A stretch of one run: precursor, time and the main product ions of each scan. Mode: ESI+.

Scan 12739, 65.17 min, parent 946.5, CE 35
LARGE [over 25%] | 375.0; 537.6; 838.3; 871.3

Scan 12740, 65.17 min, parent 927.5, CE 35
LARGE [over 25%] | 283.3; 423.4; 761.0

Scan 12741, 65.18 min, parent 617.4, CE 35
LARGE [over 25%] | 495.4; 586.4
MEDIUM [5 to 25%] | 462.8; 579.3; 599.6; 600.3
SMALL [up to 5%] | 209.0; 271.4; 272.4; 422.4; 438.0; 461.0; 463.5; 493.5; 508.6; 542.3; 551.2; 563.7; 585.1

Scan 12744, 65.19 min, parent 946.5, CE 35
LARGE [over 25%] | 928.4; 933.3
MEDIUM [5 to 25%] | 826.4

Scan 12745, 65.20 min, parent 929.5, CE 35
LARGE [over 25%] | 441.3; 598.8; 599.6; 617.3; 686.9; 797.3
MEDIUM [5 to 25%] | 635.2; 901.5

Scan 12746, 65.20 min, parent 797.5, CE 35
LARGE [over 25%] | 423.3; 441.6; 617.1
MEDIUM [5 to 25%] | 329.6; 453.3; 599.3

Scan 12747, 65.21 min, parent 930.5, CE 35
LARGE [over 25%] | 275.9; 556.5

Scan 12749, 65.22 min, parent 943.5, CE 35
LARGE [over 25%] | 423.8; 599.3; 604.7; 606.2; 617.2; 726.6; 781.3; 908.9
MEDIUM [5 to 25%] | 305.2; 548.8; 573.5; 730.8; 892.2

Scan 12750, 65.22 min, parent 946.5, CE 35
LARGE [over 25%] | 570.0; 602.6; 691.0; 886.0

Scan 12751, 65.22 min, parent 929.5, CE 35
LARGE [over 25%] | 423.5; 441.4; 599.3; 797.2
MEDIUM [5 to 25%] | 295.3; 379.3; 405.4; 411.6; 489.3; 616.9; 684.6; 802.4
SMALL [up to 5%] | 365.6; 397.8; 634.8

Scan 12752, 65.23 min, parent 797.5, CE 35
LARGE [over 25%] | 441.4; 599.3; 617.6; 778.2

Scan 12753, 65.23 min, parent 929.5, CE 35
LARGE [over 25%] | 338.7; 341.9; 600.4

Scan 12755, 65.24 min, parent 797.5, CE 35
LARGE [over 25%] | 423.2; 597.5; 598.5; 599.4; 617.4; 760.2

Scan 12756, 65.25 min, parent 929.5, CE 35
LARGE [over 25%] | 599.4; 600.3; 760.1; 779.1; 798.3
MEDIUM [5 to 25%] | 424.4; 577.6; 581.9; 771.8
SMALL [up to 5%] | 912.5

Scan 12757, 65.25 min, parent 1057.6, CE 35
LARGE [over 25%] | 280.2; 405.2; 916.8; 1032.2; 1040.9
MEDIUM [5 to 25%] | 490.9; 933.8

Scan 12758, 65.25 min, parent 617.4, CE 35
LARGE [over 25%] | 586.4; 600.2
MEDIUM [5 to 25%] | 290.0; 461.4; 495.7; 538.4; 560.3; 596.6; 601.0
SMALL [up to 5%] | 407.3; 423.4; 424.4; 493.5; 494.2; 585.3

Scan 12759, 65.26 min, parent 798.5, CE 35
LARGE [over 25%] | 457.3; 539.1; 600.3; 741.2; 780.4; 783.8; 798.4
MEDIUM [5 to 25%] | 532.5; 640.6

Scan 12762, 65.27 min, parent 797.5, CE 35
LARGE [over 25%] | 442.5; 616.0; 636.2; 763.5
MEDIUM [5 to 25%] | 780.3

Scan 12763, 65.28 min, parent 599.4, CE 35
LARGE [over 25%] | 405.4; 423.5; 441.3; 581.4
MEDIUM [5 to 25%] | 247.2; 351.1; 365.2; 379.4; 421.5
SMALL [up to 5%] | 191.1; 227.2; 233.1; 243.2; 257.1; 269.1; 299.3; 309.2; 363.2; 381.4; 383.4; 553.5; 563.6

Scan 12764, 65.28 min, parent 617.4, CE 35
LARGE [over 25%] | 586.4; 600.4
MEDIUM [5 to 25%] | 424.7; 441.5; 442.4; 494.8; 581.4
SMALL [up to 5%] | 228.9; 406.5; 461.3; 482.8; 582.3

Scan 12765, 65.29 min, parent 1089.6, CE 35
LARGE [over 25%] | 938.8

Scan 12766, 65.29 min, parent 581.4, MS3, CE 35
LARGE [over 25%] | 214.8; 229.3; 239.2; 365.4; 405.4; 422.1; 471.9; 485.4; 545.7
MEDIUM [5 to 25%] | 213.3; 224.5; 227.4; 269.3; 279.2; 281.4; 285.3; 297.3; 327.5; 363.4; 419.3; 431.5; 445.4

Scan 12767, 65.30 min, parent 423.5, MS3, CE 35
LARGE [over 25%] | 215.3; 405.5
MEDIUM [5 to 25%] | 123.2; 158.9; 177.2; 191.2; 197.2; 201.2; 203.2; 229.4; 273.3; 283.3; 285.4; 295.2; 299.7; 309.5; 353.3
SMALL [up to 5%] | 175.1; 189.2; 206.9; 216.8; 363.5

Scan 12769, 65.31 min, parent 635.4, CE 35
LARGE [over 25%] | 471.6; 599.3; 617.1
MEDIUM [5 to 25%] | 441.8

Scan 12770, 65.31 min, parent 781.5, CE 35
LARGE [over 25%] | 253.1; 305.0; 368.5; 631.9

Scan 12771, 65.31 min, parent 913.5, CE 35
LARGE [over 25%] | 781.4

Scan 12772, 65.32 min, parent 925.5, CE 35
LARGE [over 25%] | 573.7; 907.3

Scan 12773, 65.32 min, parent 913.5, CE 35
LARGE [over 25%] | 363.0; 828.0

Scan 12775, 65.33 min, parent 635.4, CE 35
LARGE [over 25%] | 233.3; 492.0; 543.1; 603.2; 617.2
MEDIUM [5 to 25%] | 241.2; 402.3; 443.9; 553.6; 599.5

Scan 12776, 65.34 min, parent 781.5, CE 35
LARGE [over 25%] | 441.3; 727.5
MEDIUM [5 to 25%] | 215.8; 745.0; 763.6

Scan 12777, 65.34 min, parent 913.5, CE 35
LARGE [over 25%] | 668.3; 755.3; 851.9

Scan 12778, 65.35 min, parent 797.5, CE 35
LARGE [over 25%] | 581.5; 582.6; 600.4; 723.9; 772.2; 780.1

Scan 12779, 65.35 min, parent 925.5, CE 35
LARGE [over 25%] | 363.4; 513.5; 647.4; 651.5; 908.8

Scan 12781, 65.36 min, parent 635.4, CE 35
LARGE [over 25%] | 441.4; 575.1; 599.2; 617.3; 617.9; 626.5
MEDIUM [5 to 25%] | 279.4; 287.2; 299.8; 313.2; 350.5; 481.2; 504.3; 554.7; 590.7; 592.5; 602.6; 607.4; 615.9; 620.2
SMALL [up to 5%] | 394.5; 462.0

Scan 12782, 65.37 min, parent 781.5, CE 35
LARGE [over 25%] | 207.4; 513.4; 547.0

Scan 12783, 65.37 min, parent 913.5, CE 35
LARGE [over 25%] | 770.2; 894.7
MEDIUM [5 to 25%] | 398.3

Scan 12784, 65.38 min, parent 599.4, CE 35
LARGE [over 25%] | 405.5; 423.4; 441.5; 581.4
MEDIUM [5 to 25%] | 217.2; 261.3; 349.1; 351.3; 403.5; 421.2; 440.9; 563.5
SMALL [up to 5%] | 215.2; 231.1; 243.3; 247.2; 257.2; 291.4; 339.3; 365.2; 379.1; 553.5

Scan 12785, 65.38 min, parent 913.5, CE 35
LARGE [over 25%] | 372.4; 586.8; 798.2
MEDIUM [5 to 25%] | 869.2

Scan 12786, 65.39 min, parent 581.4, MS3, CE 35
LARGE [over 25%] | 199.3; 292.8
MEDIUM [5 to 25%] | 191.5; 217.4; 229.2; 243.2; 269.4; 270.1; 332.9; 365.4; 405.6; 473.5; 485.7

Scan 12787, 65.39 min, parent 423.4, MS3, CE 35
LARGE [over 25%] | 187.2; 202.8; 259.3; 365.5; 405.5
MEDIUM [5 to 25%] | 129.0; 149.0; 152.9; 161.2; 165.1; 173.4; 177.2; 189.2; 190.9; 201.1; 215.1; 217.1; 243.3; 285.1; 307.2; 313.0; 327.4

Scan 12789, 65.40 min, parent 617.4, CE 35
LARGE [over 25%] | 271.1; 423.5; 584.9; 585.6; 599.4
MEDIUM [5 to 25%] | 337.5; 367.4; 377.0; 441.2; 460.1; 462.5; 494.2; 567.7; 598.4
SMALL [up to 5%] | 201.0; 223.0; 331.0; 477.3; 571.7

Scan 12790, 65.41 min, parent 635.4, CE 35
LARGE [over 25%] | 326.2; 442.5; 480.5; 492.5; 562.3; 582.1; 618.1
MEDIUM [5 to 25%] | 618.8

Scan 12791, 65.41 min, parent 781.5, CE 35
LARGE [over 25%] | 243.9; 424.5; 442.2; 663.1; 718.3; 753.6; 764.6
MEDIUM [5 to 25%] | 620.7

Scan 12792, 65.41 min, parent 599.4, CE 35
LARGE [over 25%] | 423.4; 441.4; 581.4
MEDIUM [5 to 25%] | 247.3; 351.2; 405.4; 421.3
SMALL [up to 5%] | 217.1; 219.1; 227.1; 243.3; 245.2; 253.3; 283.2; 311.3; 365.0; 379.4; 381.4; 411.5; 419.1; 425.5; 563.2

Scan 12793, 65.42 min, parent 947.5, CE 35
LARGE [over 25%] | 785.5; 801.8; 874.5
MEDIUM [5 to 25%] | 331.3; 347.8; 599.1; 705.4; 787.0; 835.3

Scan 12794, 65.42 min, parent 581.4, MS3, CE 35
LARGE [over 25%] | 227.3; 253.4; 281.3; 283.8; 314.9; 321.5; 365.5; 405.5; 429.3; 431.4; 511.3; 534.6; 537.3; 539.4; 563.4
MEDIUM [5 to 25%] | 241.3; 267.3; 269.4; 377.4; 419.7; 445.4; 459.4

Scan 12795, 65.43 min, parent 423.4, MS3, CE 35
LARGE [over 25%] | 119.1; 203.2; 213.3; 217.2; 285.0; 405.5
MEDIUM [5 to 25%] | 146.9; 177.1; 207.1; 227.2; 229.2; 231.0; 233.4; 273.4; 295.4; 313.3; 327.4; 336.3; 353.4; 367.4; 387.3

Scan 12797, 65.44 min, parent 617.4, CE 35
LARGE [over 25%] | 399.0; 494.0; 535.6; 585.2; 599.4; 600.5
MEDIUM [5 to 25%] | 175.1; 183.9; 271.2; 415.8; 423.2; 489.8; 504.4; 581.2; 581.9

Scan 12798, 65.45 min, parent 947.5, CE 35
LARGE [over 25%] | 315.4; 718.3; 801.4; 861.7; 881.6; 893.2
MEDIUM [5 to 25%] | 414.3; 874.5; 918.4

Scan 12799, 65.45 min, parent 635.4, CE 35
LARGE [over 25%] | 510.4; 563.4; 586.6; 618.0; 621.9
MEDIUM [5 to 25%] | 184.2; 458.3; 490.5; 505.5; 591.2; 599.5; 600.6; 609.7

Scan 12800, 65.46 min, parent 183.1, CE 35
LARGE [over 25%] | 146.8; 165.0
MEDIUM [5 to 25%] | 128.9

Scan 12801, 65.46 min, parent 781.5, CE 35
LARGE [over 25%] | 232.9; 442.7; 738.6

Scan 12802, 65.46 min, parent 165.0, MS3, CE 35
LARGE [over 25%] | 129.0; 147.0
SMALL [up to 5%] | 69.0; 110.9

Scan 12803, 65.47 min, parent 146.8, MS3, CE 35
LARGE [over 25%] | 68.9
MEDIUM [5 to 25%] | 83.0; 129.0

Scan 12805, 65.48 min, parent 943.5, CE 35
LARGE [over 25%] | 617.1
MEDIUM [5 to 25%] | 441.5; 551.4; 581.4; 598.8; 621.8; 797.4

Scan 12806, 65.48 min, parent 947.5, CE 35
LARGE [over 25%] | 601.6; 645.1; 913.2
MEDIUM [5 to 25%] | 415.7; 577.5; 766.5; 929.1

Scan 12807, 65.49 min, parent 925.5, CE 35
LARGE [over 25%] | 291.8; 423.3; 581.1; 779.4

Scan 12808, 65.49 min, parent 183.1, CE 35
LARGE [over 25%] | 146.9; 164.9
MEDIUM [5 to 25%] | 129.0

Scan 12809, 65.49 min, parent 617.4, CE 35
LARGE [over 25%] | 305.4; 421.5; 489.1; 568.1; 585.0; 599.5; 600.2
MEDIUM [5 to 25%] | 453.6

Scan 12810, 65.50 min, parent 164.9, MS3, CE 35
LARGE [over 25%] | 129.0; 146.9
SMALL [up to 5%] | 69.0; 86.9; 110.8

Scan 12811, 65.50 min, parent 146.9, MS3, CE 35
LARGE [over 25%] | 68.9; 128.9
MEDIUM [5 to 25%] | 83.0; 111.0

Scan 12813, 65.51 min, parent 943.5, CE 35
LARGE [over 25%] | 441.6; 599.4; 762.4; 781.3; 797.3
MEDIUM [5 to 25%] | 264.0; 617.2; 634.9; 777.3

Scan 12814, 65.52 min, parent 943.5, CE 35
LARGE [over 25%] | 405.5; 424.6; 617.4; 619.2; 798.5; 799.3
MEDIUM [5 to 25%] | 441.4; 581.6; 598.0; 601.2; 735.0; 764.0; 926.4
SMALL [up to 5%] | 459.7

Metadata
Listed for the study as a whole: food metagenome, blank sample
Mass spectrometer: LTQ-FT (Thermo Fisher Scientific)
This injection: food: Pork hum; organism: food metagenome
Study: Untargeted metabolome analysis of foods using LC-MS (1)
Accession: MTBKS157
